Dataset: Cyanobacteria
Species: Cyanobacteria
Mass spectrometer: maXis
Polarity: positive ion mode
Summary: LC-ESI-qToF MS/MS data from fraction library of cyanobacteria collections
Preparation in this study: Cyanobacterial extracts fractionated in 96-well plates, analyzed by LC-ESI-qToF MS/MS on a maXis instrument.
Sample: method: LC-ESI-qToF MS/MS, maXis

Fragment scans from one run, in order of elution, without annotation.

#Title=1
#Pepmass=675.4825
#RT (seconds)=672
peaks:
- 146.1146=573
- 158.9612=939
- 164.9244=549
- 203.0661=610
- 226.9497=1000
- 242.9211=561
- 252.8710=719
- 320.8555=561
- 370.1979=634
- 495.4305=549
- 553.8901=585
- 579.8318=598
- 622.3618=610
- 638.7206=525
- 643.4061=610
- 671.6055=525
- 672.4857=561
- 673.5459=805

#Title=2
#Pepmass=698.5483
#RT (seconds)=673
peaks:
- 119.0849=102
- 135.0546=94
- 147.1155=82
- 158.9615=82
- 226.9496=1000
- 227.9578=355
- 362.9270=219
- 392.1732=100
- 393.0287=78
- 430.9139=393
- 462.8588=96
- 498.9007=127
- 566.8830=373
- 633.7466=78
- 669.4775=148
- 694.9068=105
- 695.4551=98
- 696.7177=84

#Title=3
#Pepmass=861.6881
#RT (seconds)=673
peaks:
- 174.0737=454
- 226.9539=572
- 227.1980=1000
- 227.9527=362
- 294.9341=437
- 320.8623=563
- 349.2130=412
- 362.9259=698
- 389.2864=462
- 430.9045=462
- 449.1976=387
- 494.5671=513
- 527.3807=387
- 558.8606=370
- 580.7809=378
- 768.1429=370
- 796.5607=479
- 859.5480=664

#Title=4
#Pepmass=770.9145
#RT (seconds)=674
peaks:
- 158.9606=327
- 226.9507=1000
- 294.9582=120
- 345.1524=162
- 362.9258=323
- 364.9334=111
- 402.2304=105
- 417.0066=412
- 430.9118=509
- 473.0731=361
- 474.0702=207
- 498.8971=455
- 537.3299=109
- 554.2931=120
- 566.8810=289
- 634.8740=252
- 702.8556=147
- 761.4736=109

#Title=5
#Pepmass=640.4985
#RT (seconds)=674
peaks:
- 158.9628=828
- 223.1328=506
- 226.9472=1000
- 243.9364=575
- 283.2599=667
- 311.2952=563
- 430.9155=517
- 432.9088=655
- 459.2742=586
- 508.1609=517
- 530.5433=759
- 531.0522=540
- 551.0980=701
- 620.4424=678
- 637.4017=621
- 637.7155=563
- 638.6703=689
- 638.9221=632

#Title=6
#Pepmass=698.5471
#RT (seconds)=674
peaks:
- 187.0860=76
- 226.9498=1000
- 294.1863=73
- 362.9247=156
- 430.9141=294
- 431.9157=81
- 442.8605=91
- 484.8096=86
- 494.2488=76
- 498.8993=142
- 499.9252=103
- 529.3019=74
- 547.8049=74
- 566.8871=228
- 634.8932=88
- 661.4495=85
- 664.9391=85
- 669.4417=74

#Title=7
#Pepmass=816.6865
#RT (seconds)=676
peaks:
- 158.9642=292
- 181.1521=197
- 216.9205=215
- 226.9515=278
- 227.1991=1000
- 229.2053=206
- 243.9435=242
- 324.0492=197
- 362.9225=197
- 439.1512=233
- 497.2975=211
- 498.8994=193
- 683.7604=220
- 685.4786=206
- 747.5027=381
- 757.5167=193
- 759.1332=197
- 770.8616=188

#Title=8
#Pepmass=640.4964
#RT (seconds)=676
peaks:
- 147.1208=566
- 158.9618=618
- 174.1610=658
- 226.9459=934
- 283.2665=1000
- 301.2325=855
- 361.0978=645
- 362.9151=618
- 363.9317=592
- 369.2083=632
- 493.3306=671
- 495.5607=605
- 536.5063=579
- 595.2780=737
- 622.4485=579
- 637.4328=763
- 638.4452=987
- 638.6818=934

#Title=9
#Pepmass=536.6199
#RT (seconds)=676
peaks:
- 146.1161=647
- 221.1730=577
- 230.0133=529
- 268.2986=541
- 282.3160=647
- 284.2909=1000
- 285.2997=812
- 286.3055=518
- 298.9151=518
- 299.3083=588
- 336.7989=624
- 336.9254=588
- 349.2068=529
- 494.5322=541
- 496.2917=541
- 504.3032=565
- 533.3404=659
- 534.3071=529

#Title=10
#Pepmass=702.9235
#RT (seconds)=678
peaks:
- 147.1126=69
- 158.9634=130
- 226.9491=735
- 227.9510=82
- 294.9372=111
- 345.1577=119
- 362.9255=312
- 430.9134=1000
- 431.9114=74
- 498.8997=124
- 566.8870=210
- 567.8887=72
- 634.8716=108
- 670.9773=80
- 698.9865=134
- 699.4869=263
- 699.9945=164
- 700.4894=79

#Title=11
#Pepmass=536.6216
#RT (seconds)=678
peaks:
- 132.9884=429
- 142.9413=664
- 200.0379=429
- 200.2096=420
- 226.9536=362
- 265.9626=395
- 284.2909=1000
- 285.2990=698
- 315.2823=387
- 370.3323=437
- 411.4215=378
- 492.5528=387
- 495.3601=370
- 519.2287=362
- 520.5853=613
- 533.3248=370
- 534.3376=723
- 534.5792=496

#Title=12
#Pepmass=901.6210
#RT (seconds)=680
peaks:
- 109.1329=297
- 226.9497=817
- 227.1964=379
- 227.9566=370
- 294.9449=228
- 362.9235=1000
- 378.9023=278
- 430.9099=374
- 430.9729=224
- 550.7798=251
- 566.8785=310
- 702.8547=301
- 770.8489=548
- 804.8712=246
- 838.8315=219
- 897.6625=256
- 898.6979=233
- 899.6583=292

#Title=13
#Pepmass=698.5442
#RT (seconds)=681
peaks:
- 122.0938=134
- 158.9627=322
- 214.1561=125
- 226.9499=1000
- 292.9180=125
- 312.2873=143
- 362.9236=305
- 375.9052=125
- 430.9080=735
- 431.9298=145
- 496.9508=134
- 566.8842=393
- 634.8667=353
- 646.8380=128
- 669.4747=140
- 690.6122=128
- 695.9929=199
- 696.6473=285

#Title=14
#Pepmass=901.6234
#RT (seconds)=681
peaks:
- 158.9670=116
- 226.9500=1000
- 315.2220=108
- 362.9264=186
- 420.8873=114
- 430.9117=285
- 465.2336=105
- 524.2278=114
- 566.8859=143
- 603.3917=116
- 623.3794=137
- 702.8668=184
- 770.8418=148
- 824.5116=141
- 838.8464=105
- 883.5281=133
- 897.6063=114
- 899.6285=122

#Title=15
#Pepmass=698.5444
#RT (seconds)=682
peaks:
- 158.9598=357
- 164.0693=103
- 200.9532=94
- 226.9494=1000
- 362.9213=205
- 430.9141=548
- 482.3192=105
- 494.5623=122
- 498.9080=154
- 505.5217=101
- 561.1110=124
- 566.8801=387
- 567.8973=105
- 618.7477=105
- 634.8843=118
- 690.7161=109
- 695.4099=120
- 696.6447=178

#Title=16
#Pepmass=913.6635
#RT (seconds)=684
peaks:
- 146.1181=710
- 226.9503=921
- 255.2279=645
- 362.9272=1000
- 371.1616=684
- 430.9116=632
- 495.2849=684
- 545.2747=645
- 591.2585=658
- 657.3357=842
- 658.3528=789
- 659.3530=776
- 660.3608=829
- 702.8456=934
- 746.6826=632
- 783.4317=868
- 911.5844=776
- 911.6323=868

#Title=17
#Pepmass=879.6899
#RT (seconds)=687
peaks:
- 135.1154=597
- 200.8698=944
- 200.9516=625
- 217.1054=708
- 226.9485=931
- 256.1930=583
- 315.1670=625
- 340.3583=708
- 370.3950=681
- 430.9227=681
- 535.1574=625
- 608.8766=847
- 744.8867=639
- 769.8684=653
- 809.4623=681
- 810.4587=1000
- 877.4489=611
- 877.6464=778

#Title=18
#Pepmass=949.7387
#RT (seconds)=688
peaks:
- 146.1111=379
- 156.1442=371
- 164.9274=329
- 226.9526=1000
- 307.1424=336
- 309.1299=364
- 336.9227=450
- 345.0246=379
- 362.9239=350
- 431.9199=557
- 438.4934=564
- 439.5027=493
- 725.4458=436
- 783.4393=500
- 811.0558=336
- 811.4639=393
- 851.4593=393
- 945.7009=422

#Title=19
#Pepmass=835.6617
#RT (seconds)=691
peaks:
- 137.1024=111
- 158.9626=192
- 207.1277=111
- 226.9516=1000
- 294.9343=151
- 318.8760=108
- 362.9273=214
- 430.9140=487
- 452.5117=106
- 491.1982=129
- 492.3279=108
- 498.9068=305
- 566.8878=492
- 567.0067=104
- 634.8766=124
- 702.8611=397
- 703.8764=151
- 770.8427=223

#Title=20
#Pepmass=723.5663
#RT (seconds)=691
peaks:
- 145.0093=181
- 158.9638=336
- 285.1841=197
- 285.2428=185
- 320.8596=263
- 469.2761=351
- 470.2732=274
- 495.2888=378
- 496.2997=270
- 521.1481=197
- 640.2476=185
- 685.4382=1000
- 686.4407=394
- 719.4798=189
- 719.5589=185
- 720.4687=251
- 720.5165=282
- 721.4714=208

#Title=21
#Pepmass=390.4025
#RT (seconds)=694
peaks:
- 200.9996=479
- 221.7894=396
- 224.8105=469
- 226.9535=427
- 252.8800=1000
- 254.2856=406
- 254.8730=375
- 311.2650=605
- 320.8643=281
- 320.9658=386
- 321.9861=375
- 322.2683=542
- 350.8119=469
- 352.7975=605
- 368.8228=448
- 388.3605=594
- 388.3976=803
- 388.8406=396

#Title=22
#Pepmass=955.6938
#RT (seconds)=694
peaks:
- 158.9629=249
- 226.9511=436
- 255.1195=214
- 271.1151=316
- 299.1454=465
- 315.1414=386
- 343.1742=272
- 359.2152=295
- 362.9334=225
- 387.2008=219
- 387.2495=278
- 388.2080=208
- 430.9143=401
- 725.4352=211
- 840.5327=1000
- 841.5403=573
- 953.6336=304
- 953.6802=240

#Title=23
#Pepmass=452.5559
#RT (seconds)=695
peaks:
- 187.0351=516
- 209.1547=571
- 226.9549=1000
- 242.2785=747
- 252.8912=450
- 254.0190=472
- 255.0794=505
- 257.2481=450
- 258.2737=560
- 285.1118=494
- 309.1690=472
- 319.1216=549
- 382.3036=483
- 385.0319=538
- 387.2490=538
- 450.2834=538
- 450.4785=505
- 450.9094=461

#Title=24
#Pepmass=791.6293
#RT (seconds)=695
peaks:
- 129.9907=338
- 202.0729=400
- 226.9518=1000
- 242.9223=386
- 250.8858=324
- 295.9411=435
- 307.9596=386
- 362.9220=538
- 398.9106=469
- 404.9184=420
- 441.0468=414
- 583.8760=352
- 613.4366=448
- 709.3781=372
- 783.4268=338
- 787.5347=386
- 788.6060=359
- 789.8840=331

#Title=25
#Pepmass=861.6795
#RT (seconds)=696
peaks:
- 91.0174=459
- 226.9523=1000
- 362.9505=504
- 364.9387=414
- 470.2925=396
- 490.8724=450
- 494.5651=757
- 497.4500=468
- 593.8036=405
- 595.8516=432
- 624.8525=504
- 724.5130=693
- 726.9435=450
- 858.5291=666
- 858.8979=432
- 859.4565=721
- 859.5352=639
- 859.6017=585

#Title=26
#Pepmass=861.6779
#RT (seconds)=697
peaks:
- 142.1580=377
- 216.9270=282
- 226.9490=1000
- 252.8757=258
- 265.9639=258
- 301.2056=276
- 302.8898=258
- 362.9313=467
- 420.8409=269
- 430.9037=269
- 469.3286=269
- 494.5654=563
- 495.5575=264
- 551.4843=282
- 556.7585=377
- 637.3935=425
- 766.9623=276
- 859.5372=306

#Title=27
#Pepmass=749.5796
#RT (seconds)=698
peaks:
- 226.9525=102
- 430.9059=31
- 441.9715=36
- 469.2794=67
- 495.2906=36
- 693.3524=48
- 695.3467=43
- 709.3824=1000
- 710.3809=391
- 711.3817=462
- 712.3880=125
- 713.3843=45
- 746.8547=58
- 747.8513=36

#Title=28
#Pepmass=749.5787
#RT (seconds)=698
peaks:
- 158.9639=44
- 226.9520=103
- 362.9259=41
- 469.2811=44
- 495.2950=46
- 521.2158=43
- 521.3035=40
- 581.2404=38
- 693.3446=101
- 694.3588=43
- 695.3480=56
- 709.3819=1000
- 710.3855=590
- 711.3827=554
- 712.3787=163
- 713.3992=67
- 746.8456=86
- 747.8452=44

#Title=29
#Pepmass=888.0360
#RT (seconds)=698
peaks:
- 158.9650=31
- 226.9507=107
- 246.9088=33
- 362.9258=52
- 389.2769=31
- 430.9127=44
- 493.9688=38
- 494.5656=1000
- 495.5672=285
- 496.5686=79
- 498.8911=40
- 616.3984=50
- 749.5150=47
- 750.5172=43
- 884.5201=48
- 885.5808=47

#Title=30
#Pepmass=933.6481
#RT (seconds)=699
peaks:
- 158.9631=244
- 226.9516=225
- 394.4018=232
- 395.4070=110
- 416.4002=122
- 430.9131=120
- 503.2389=483
- 504.2409=182
- 551.2565=117
- 605.2737=110
- 796.7625=98
- 858.5284=130
- 899.5284=105
- 901.5323=120
- 930.5945=113
- 931.5586=857
- 931.6497=1000
- 933.6579=113

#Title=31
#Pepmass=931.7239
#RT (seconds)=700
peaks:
- 226.9511=688
- 430.9166=442
- 465.2404=536
- 480.2570=739
- 481.2517=536
- 488.8790=464
- 494.5710=659
- 503.2458=1000
- 504.2478=587
- 551.2694=898
- 605.2678=529
- 659.3631=449
- 728.1000=551
- 857.5242=848
- 858.5255=478
- 872.5408=638
- 900.5181=457
- 901.5415=435

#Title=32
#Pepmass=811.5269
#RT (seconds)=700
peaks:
- 146.1144=531
- 158.9626=340
- 226.9478=551
- 281.2469=565
- 331.0299=462
- 416.3843=626
- 417.3965=524
- 430.9221=653
- 447.9074=327
- 554.3021=333
- 555.2187=674
- 556.2205=674
- 583.2502=1000
- 583.3108=503
- 584.2545=395
- 647.3696=333
- 649.3000=354
- 809.4451=558

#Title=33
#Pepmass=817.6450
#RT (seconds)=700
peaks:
- 158.9651=509
- 226.9561=880
- 256.2639=294
- 282.2506=299
- 325.0293=371
- 362.9253=449
- 556.3982=288
- 566.8937=347
- 593.3644=485
- 615.8808=335
- 616.3918=395
- 651.8750=401
- 749.5160=1000
- 750.5228=509
- 814.5645=509
- 815.0777=353
- 815.5065=485
- 815.5884=521

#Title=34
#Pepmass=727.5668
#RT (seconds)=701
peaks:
- 190.1837=223
- 216.9534=239
- 226.9507=1000
- 287.2501=218
- 311.2902=218
- 318.8696=213
- 375.1328=213
- 385.2124=218
- 388.8453=599
- 430.9266=218
- 454.9250=244
- 585.2966=254
- 664.4620=249
- 685.4390=969
- 686.4425=660
- 687.4380=355
- 688.4485=233
- 696.5125=223

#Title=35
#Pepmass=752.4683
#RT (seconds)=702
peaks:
- 226.9513=112
- 618.4119=55
- 632.4343=62
- 669.9868=49
- 693.3641=131
- 709.3815=1000
- 710.2220=54
- 710.3821=412
- 711.3806=502
- 711.4457=55
- 712.3853=192
- 713.3900=82
- 720.4573=51
- 748.5338=64
- 748.8563=53
- 749.5151=262
- 750.3995=83
- 750.5132=186

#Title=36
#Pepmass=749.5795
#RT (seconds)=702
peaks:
- 158.9634=43
- 226.9520=64
- 283.9645=43
- 292.9745=42
- 497.3142=77
- 521.3015=45
- 545.8682=40
- 617.3961=65
- 693.3494=49
- 695.3531=52
- 709.3817=1000
- 710.3856=570
- 711.3802=487
- 712.3868=257
- 712.5582=59
- 746.8511=109
- 747.5374=203
- 747.8547=59

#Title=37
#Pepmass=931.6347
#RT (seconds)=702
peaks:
- 226.9490=256
- 452.5090=179
- 465.2242=191
- 480.2571=232
- 495.5635=182
- 503.2452=505
- 504.2489=287
- 545.2595=208
- 551.2614=400
- 566.8781=273
- 813.5230=194
- 857.5198=562
- 858.5151=356
- 872.5436=227
- 900.5325=270
- 928.6391=189
- 929.4641=234
- 931.6409=1000

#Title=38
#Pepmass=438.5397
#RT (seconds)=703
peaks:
- 214.2531=390
- 226.9486=255
- 228.8983=326
- 252.8817=291
- 304.8977=326
- 305.1688=270
- 306.8919=291
- 321.8717=270
- 329.1090=305
- 353.9681=255
- 371.1606=844
- 372.1718=227
- 394.3995=1000
- 395.4056=709
- 399.2643=248
- 436.9775=270

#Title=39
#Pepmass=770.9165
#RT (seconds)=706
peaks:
- 158.9624=214
- 185.0425=78
- 226.9498=1000
- 228.9535=78
- 330.2500=75
- 343.1347=73
- 356.2246=81
- 362.9263=289
- 369.0701=82
- 430.9156=525
- 473.0713=121
- 498.8985=422
- 566.8854=279
- 567.8970=75
- 634.8619=108
- 635.8687=82
- 702.8519=75
- 768.5676=75

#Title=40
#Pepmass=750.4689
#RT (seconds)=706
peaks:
- 226.9516=73
- 226.9841=55
- 264.1907=49
- 422.1955=48
- 430.9328=86
- 469.2735=64
- 616.3973=104
- 693.3524=62
- 695.3397=50
- 709.3790=1000
- 710.3853=520
- 711.3787=393
- 712.3855=177
- 715.0907=52
- 746.8468=113
- 747.8467=94
- 748.4352=71
- 748.5291=70

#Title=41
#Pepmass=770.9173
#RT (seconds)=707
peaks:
- 135.0922=88
- 147.1451=95
- 211.9583=75
- 226.9513=1000
- 271.0009=83
- 362.9247=407
- 367.0743=76
- 430.9143=467
- 498.9002=480
- 499.9279=76
- 503.1648=93
- 522.5821=75
- 566.8922=181
- 589.0465=75
- 634.8812=105
- 702.8349=106
- 702.8694=85
- 705.5886=76

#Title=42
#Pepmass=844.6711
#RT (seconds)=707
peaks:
- 141.1701=490
- 158.9694=1000
- 256.2343=551
- 265.9602=724
- 348.2336=541
- 362.9232=1000
- 447.9079=490
- 452.5189=592
- 585.4444=663
- 593.3531=633
- 667.6076=480
- 669.4701=541
- 702.8770=500
- 775.5317=612
- 776.5636=928
- 807.5193=490
- 815.0803=510
- 842.5386=500

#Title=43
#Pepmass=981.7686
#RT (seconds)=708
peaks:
- 158.9631=290
- 226.9503=1000
- 255.2337=266
- 270.9812=284
- 312.2978=296
- 335.1251=260
- 430.9055=473
- 447.9052=272
- 469.3177=272
- 495.6054=260
- 502.5047=970
- 503.4930=509
- 634.1352=266
- 639.6190=302
- 696.7890=319
- 813.4656=367
- 855.8447=272
- 881.3194=266

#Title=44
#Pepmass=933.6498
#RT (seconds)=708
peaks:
- 158.9626=144
- 226.9501=712
- 362.9276=146
- 452.5183=135
- 453.5286=130
- 454.5165=128
- 579.2638=133
- 605.2701=150
- 607.2914=113
- 691.3157=159
- 813.5170=130
- 814.5353=139
- 858.5129=120
- 867.5687=128
- 873.5435=199
- 900.5480=124
- 931.5594=1000
- 931.6436=327

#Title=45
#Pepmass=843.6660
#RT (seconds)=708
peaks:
- 166.1072=404
- 172.8840=461
- 207.9727=433
- 226.9520=942
- 227.9441=442
- 294.9498=394
- 362.9202=500
- 378.8936=529
- 430.9074=1000
- 504.7711=461
- 566.8873=442
- 709.0099=433
- 775.5375=990
- 824.5121=461
- 839.4810=433
- 840.4745=615
- 841.2577=433
- 841.4741=481

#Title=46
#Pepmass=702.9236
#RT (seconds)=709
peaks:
- 158.9633=474
- 226.9515=1000
- 258.9703=99
- 294.9394=108
- 362.9259=306
- 379.1829=106
- 404.9368=93
- 430.9135=785
- 431.9142=168
- 498.9009=147
- 566.8961=209
- 634.8680=166
- 638.4161=104
- 669.4659=124
- 698.9727=145
- 699.3995=97
- 700.4780=145
- 701.3873=95

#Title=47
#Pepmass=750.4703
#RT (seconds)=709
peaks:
- 158.9638=51
- 226.9508=103
- 265.9658=55
- 294.9309=67
- 494.5690=61
- 495.2888=66
- 542.9907=50
- 627.4659=50
- 687.5412=60
- 693.3291=51
- 709.3787=1000
- 710.3801=542
- 710.4963=50
- 711.3765=481
- 712.3862=174
- 746.8527=95
- 747.8528=131
- 748.8240=68

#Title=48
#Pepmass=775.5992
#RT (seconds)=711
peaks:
- 201.1628=180
- 226.9500=926
- 227.9656=199
- 313.2730=296
- 336.9193=190
- 362.9257=203
- 430.9060=447
- 482.3298=177
- 497.3069=1000
- 498.3144=453
- 498.9063=244
- 519.2917=482
- 566.9048=270
- 621.9517=177
- 772.5001=193
- 773.3860=231
- 773.4758=508
- 773.5640=562

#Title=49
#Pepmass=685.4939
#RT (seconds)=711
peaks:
- 158.9631=776
- 207.0989=672
- 226.9506=1000
- 282.0520=612
- 379.9023=657
- 399.2081=657
- 498.8971=657
- 566.6179=627
- 571.8782=791
- 577.5215=627
- 602.5139=627
- 603.0416=612
- 616.9151=612
- 655.4363=761
- 668.8154=642
- 673.7855=806
- 681.4828=702
- 683.4330=866

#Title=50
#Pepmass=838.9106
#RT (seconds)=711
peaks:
- 158.9660=187
- 221.2321=100
- 226.9487=1000
- 259.0862=87
- 294.9427=135
- 362.9244=584
- 430.9152=436
- 498.9067=129
- 566.8815=203
- 639.6180=89
- 702.8652=397
- 703.8708=128
- 704.8614=92
- 775.5279=497
- 776.5536=131
- 797.5169=159
- 836.4570=89
- 836.4898=157

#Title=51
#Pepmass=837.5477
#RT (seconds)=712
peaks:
- 158.9636=333
- 174.1323=120
- 226.9512=1000
- 227.9519=164
- 362.9249=182
- 430.9165=359
- 498.9040=206
- 566.8880=510
- 581.2259=142
- 582.2377=131
- 583.2582=168
- 584.2555=153
- 634.8762=208
- 702.8625=273
- 744.1794=125
- 775.5320=368
- 775.5975=127
- 835.5210=127

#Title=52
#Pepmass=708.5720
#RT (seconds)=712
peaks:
- 371.1644=175
- 383.1399=260
- 403.0060=158
- 439.2064=288
- 440.2025=189
- 495.2664=1000
- 496.2672=158
- 497.2679=189
- 551.3293=921
- 552.3398=260
- 553.3320=170
- 607.3847=203
- 608.3855=170
- 621.3663=150
- 663.4514=845
- 664.4573=627
- 665.4688=195
- 705.4621=257

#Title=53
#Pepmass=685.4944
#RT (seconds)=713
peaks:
- 685.1684=5
- 685.4372=1000

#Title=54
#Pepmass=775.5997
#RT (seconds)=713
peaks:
- 159.9695=127
- 226.9495=269
- 239.2462=134
- 243.0876=130
- 313.2747=139
- 362.9279=269
- 371.1638=198
- 497.3058=1000
- 498.3176=482
- 519.2917=442
- 520.2946=149
- 522.6036=127
- 626.9251=127
- 771.4839=164
- 772.4873=127
- 772.8698=301
- 773.3521=152
- 773.5538=161

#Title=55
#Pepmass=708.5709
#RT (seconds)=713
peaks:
- 226.9516=142
- 307.1046=99
- 383.1425=114
- 439.2034=275
- 495.2659=1000
- 496.2709=503
- 551.3252=739
- 552.3378=279
- 553.3339=173
- 607.3873=231
- 608.3868=111
- 663.4526=846
- 664.4577=490
- 665.4608=118
- 674.2359=77
- 705.4643=88
- 706.4744=106
- 706.6010=92

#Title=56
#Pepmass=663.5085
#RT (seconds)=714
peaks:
- 226.9505=471
- 252.8800=137
- 303.9118=124
- 362.9195=135
- 363.1808=104
- 430.9179=286
- 439.1989=594
- 441.2264=108
- 465.2957=104
- 495.2647=1000
- 496.2690=267
- 551.3190=226
- 599.5585=111
- 607.4581=102
- 608.4001=152
- 625.8195=108
- 661.4522=104
- 661.9384=102

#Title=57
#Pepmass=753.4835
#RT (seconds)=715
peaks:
- 226.9535=152
- 416.9751=73
- 619.4095=90
- 682.4641=94
- 685.4337=1000
- 686.4400=534
- 687.4462=132
- 695.3414=92
- 707.5652=71
- 709.3756=770
- 710.3840=576
- 711.3781=686
- 712.3820=221
- 713.3915=191
- 714.3848=73
- 749.4958=124
- 750.5148=76
- 751.5594=69

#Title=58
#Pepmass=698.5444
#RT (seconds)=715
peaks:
- 158.9652=186
- 186.9562=96
- 226.9512=1000
- 285.1017=105
- 334.2441=112
- 336.9161=94
- 362.9233=390
- 366.4074=134
- 430.9143=563
- 430.9668=105
- 452.4148=114
- 469.3306=116
- 498.9005=186
- 566.8875=340
- 585.4492=90
- 631.3872=94
- 651.3985=107
- 663.4547=105

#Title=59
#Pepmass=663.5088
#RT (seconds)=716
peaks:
- 158.9614=272
- 226.9499=384
- 337.8434=91
- 362.9222=226
- 365.1771=114
- 383.1380=156
- 430.9209=122
- 439.1995=688
- 440.2045=234
- 495.2636=1000
- 496.2648=292
- 496.3617=91
- 497.2740=220
- 551.3253=264
- 607.3842=232
- 607.4562=112
- 608.3875=93
- 661.4539=133

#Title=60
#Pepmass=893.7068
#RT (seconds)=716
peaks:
- 158.9626=473
- 162.0471=200
- 173.1301=185
- 216.9215=181
- 226.9487=1000
- 227.9563=173
- 228.1606=192
- 229.1422=177
- 235.1290=435
- 265.9629=177
- 362.9221=569
- 363.2100=169
- 430.9148=258
- 498.9045=173
- 666.4338=242
- 685.4282=331
- 693.8276=192
- 891.7562=177

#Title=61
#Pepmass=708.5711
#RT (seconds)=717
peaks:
- 383.1402=69
- 439.2007=330
- 440.2048=130
- 441.2021=44
- 495.2642=1000
- 496.2668=338
- 497.2688=74
- 551.3245=666
- 552.3274=180
- 553.3304=36
- 607.3894=219
- 608.3888=85
- 609.3874=80
- 663.4506=641
- 664.4532=355
- 665.4592=126
- 705.4673=40
- 706.4728=31

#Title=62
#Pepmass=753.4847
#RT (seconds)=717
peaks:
- 226.9527=91
- 277.1767=60
- 325.8776=62
- 362.9243=84
- 456.8383=60
- 685.4328=1000
- 686.4347=380
- 687.4381=231
- 693.3439=75
- 698.3893=63
- 709.3788=378
- 710.3778=236
- 711.3796=678
- 712.3769=236
- 713.3854=112
- 749.4905=64
- 751.1747=77
- 751.5159=92

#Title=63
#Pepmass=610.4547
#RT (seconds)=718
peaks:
- 64.0463=564
- 139.1366=756
- 226.9496=1000
- 270.9802=564
- 282.3171=962
- 285.1006=538
- 294.9275=513
- 297.3347=526
- 299.0769=872
- 336.9330=641
- 404.9221=590
- 472.9198=551
- 520.5743=859
- 554.5790=590
- 575.3657=513
- 593.4569=679
- 608.3732=526
- 608.6696=564

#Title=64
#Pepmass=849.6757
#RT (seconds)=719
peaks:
- 185.1103=410
- 187.1192=771
- 189.1690=448
- 191.1584=419
- 216.8998=400
- 226.9484=1000
- 371.8203=381
- 447.0927=381
- 455.9041=514
- 488.8809=400
- 507.1400=514
- 522.8770=610
- 537.3129=391
- 650.8593=429
- 706.7720=438
- 724.4764=391
- 845.6732=381
- 846.6014=419

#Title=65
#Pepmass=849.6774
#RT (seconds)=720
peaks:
- 145.0787=211
- 187.0902=321
- 189.1374=388
- 226.9512=1000
- 227.9626=194
- 231.0888=211
- 255.2283=186
- 288.9342=198
- 362.9344=194
- 404.9096=190
- 465.0804=181
- 479.1491=186
- 511.9461=181
- 515.7079=186
- 572.2731=228
- 711.0952=190
- 718.8528=194
- 846.6083=186

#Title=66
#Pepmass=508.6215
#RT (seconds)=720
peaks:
- 182.1550=458
- 183.1069=604
- 184.8802=448
- 236.0549=490
- 256.2636=1000
- 256.2943=427
- 257.2635=542
- 284.2988=427
- 285.3002=531
- 371.1663=510
- 398.2266=448
- 453.7737=552
- 466.4919=625
- 475.2847=427
- 490.0386=437
- 505.8054=448
- 506.3415=417
- 506.5234=781

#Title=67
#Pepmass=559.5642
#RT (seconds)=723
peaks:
- 146.8407=676
- 184.8882=648
- 219.0000=620
- 219.1738=592
- 226.9630=634
- 235.1323=606
- 302.8539=592
- 303.2453=662
- 352.8337=606
- 353.1440=1000
- 390.1746=648
- 422.9235=634
- 425.1280=634
- 433.1331=634
- 450.0128=592
- 524.3517=747
- 524.8713=662
- 543.3299=592

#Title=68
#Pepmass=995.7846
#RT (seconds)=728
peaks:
- 216.9212=317
- 226.9505=1000
- 227.9623=317
- 257.2266=380
- 292.9712=338
- 320.8702=416
- 329.0052=324
- 362.9240=394
- 430.9120=894
- 430.9804=380
- 516.5104=310
- 522.6108=303
- 534.4638=310
- 711.4417=514
- 812.4670=359
- 873.8179=373
- 993.6150=366
- 993.6923=380

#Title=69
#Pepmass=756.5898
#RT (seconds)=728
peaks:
- 132.9870=230
- 158.9649=283
- 164.1140=222
- 226.9510=1000
- 251.1008=226
- 263.1194=191
- 362.9216=226
- 412.9229=213
- 498.9096=317
- 503.4118=230
- 537.3290=178
- 666.0166=196
- 685.4338=457
- 686.4427=396
- 711.3802=674
- 711.5070=183
- 712.3820=591
- 727.9866=187

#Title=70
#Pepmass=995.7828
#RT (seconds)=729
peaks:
- 158.9637=955
- 226.9531=768
- 298.9268=446
- 345.0218=402
- 362.9248=804
- 430.9119=1000
- 431.9012=393
- 446.8791=384
- 488.8731=420
- 490.0661=509
- 516.5228=464
- 563.3932=402
- 566.8949=545
- 609.8689=393
- 617.2178=464
- 663.2142=420
- 895.6201=420
- 993.6873=661

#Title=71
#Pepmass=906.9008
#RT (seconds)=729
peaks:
- 158.9612=133
- 226.9513=1000
- 244.1676=99
- 294.9388=112
- 362.9239=247
- 430.9145=177
- 474.7436=94
- 480.1045=96
- 498.8993=138
- 566.8931=107
- 623.3795=140
- 634.8826=289
- 637.4072=99
- 702.8641=285
- 770.8492=175
- 837.4740=385
- 838.4858=195
- 902.7566=98

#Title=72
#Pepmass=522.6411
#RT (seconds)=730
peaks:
- 158.9629=222
- 226.9549=457
- 227.0710=213
- 253.1723=231
- 253.9898=258
- 268.2915=240
- 270.3156=1000
- 271.3187=244
- 330.8487=376
- 388.8512=281
- 434.0157=262
- 462.5645=244
- 465.5136=235
- 478.8745=249
- 487.5000=434
- 519.4628=348
- 519.5920=222
- 520.5846=606

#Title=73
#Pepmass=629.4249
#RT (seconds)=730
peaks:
- 136.1115=303
- 214.1565=296
- 226.9532=1000
- 243.1730=303
- 283.3197=317
- 340.3537=338
- 341.3566=255
- 353.2489=359
- 359.2242=290
- 430.9145=545
- 432.1646=379
- 497.4532=255
- 543.7198=345
- 559.5233=262
- 598.3737=345
- 627.2775=345
- 627.4823=283
- 627.6051=283

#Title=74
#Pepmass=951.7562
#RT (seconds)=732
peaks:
- 135.0131=275
- 226.9494=380
- 362.9263=535
- 430.9156=285
- 503.2376=750
- 504.2343=605
- 555.2061=325
- 681.4501=275
- 811.4615=695
- 812.4543=1000
- 813.4655=430
- 814.4651=345
- 815.4636=265
- 879.4382=435
- 880.4576=290
- 901.4366=310
- 949.5550=800
- 949.6549=365
